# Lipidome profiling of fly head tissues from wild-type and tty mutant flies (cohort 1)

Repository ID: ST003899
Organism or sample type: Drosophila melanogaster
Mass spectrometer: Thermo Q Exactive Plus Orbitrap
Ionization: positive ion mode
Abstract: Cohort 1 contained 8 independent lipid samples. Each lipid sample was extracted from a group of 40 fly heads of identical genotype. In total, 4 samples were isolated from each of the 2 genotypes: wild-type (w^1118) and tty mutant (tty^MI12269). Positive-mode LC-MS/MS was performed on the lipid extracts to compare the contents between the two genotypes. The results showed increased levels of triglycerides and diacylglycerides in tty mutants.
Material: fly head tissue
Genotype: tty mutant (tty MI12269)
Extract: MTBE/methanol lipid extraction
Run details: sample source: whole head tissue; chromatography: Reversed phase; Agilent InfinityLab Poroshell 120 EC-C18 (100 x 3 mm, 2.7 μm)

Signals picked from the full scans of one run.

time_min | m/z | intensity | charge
6.15 | 425.063 | 6.4e4 | -
6.26 | 316.176 | 1.0e5 | 1
6.28 | 443.275 | 8.7e4 | 1
6.31 | 324.084 | 1.2e5 | -
6.31 | 340.058 | 5.9e4 | 1
6.36 | 330.191 | 1.3e5 | -
6.46 | 482.150 | 1.7e5 | -
6.46 | 497.121 | 6.2e4 | -
6.46 | 326.064 | 6.2e4 | 1
6.47 | 461.171 | 5.4e4 | 1
6.48 | 324.066 | 9.5e4 | 1
6.49 | 460.168 | 3.7e5 | -
6.50 | 377.192 | 1.7e5 | 1
6.50 | 322.186 | 1.7e5 | 1
6.50 | 306.163 | 9.7e4 | -
6.52 | 327.141 | 5.0e5 | 1
6.53 | 403.175 | 5.0e5 | -
6.55 | 441.131 | 2.1e5 | 1
6.55 | 448.233 | 1.6e5 | 1
6.56 | 310.235 | 5.7e4 | -
6.57 | 420.201 | 5.2e5 | 1
6.57 | 426.160 | 2.1e5 | -
6.58 | 385.165 | 1.9e5 | -
6.58 | 370.100 | 6.4e4 | -
6.60 | 378.212 | 5.5e5 | 1
6.60 | 383.168 | 5.5e4 | -
6.61 | 369.097 | 2.8e5 | -
6.61 | 421.317 | 1.9e5 | 1
6.61 | 394.283 | 1.0e5 | 1
6.61 | 301.068 | 7.3e4 | 1
6.61 | 406.243 | 5.9e4 | -
6.61 | 447.217 | 5.9e4 | -
6.62 | 449.348 | 2.0e5 | 1
6.62 | 486.265 | 5.4e4 | -
6.63 | 489.304 | 2.7e5 | -
6.63 | 448.213 | 2.0e5 | -
6.63 | 791.383 | 1.3e5 | -
6.63 | 414.179 | 5.1e4 | -
6.64 | 398.241 | 1.7e5 | 1
6.64 | 429.206 | 6.4e4 | -
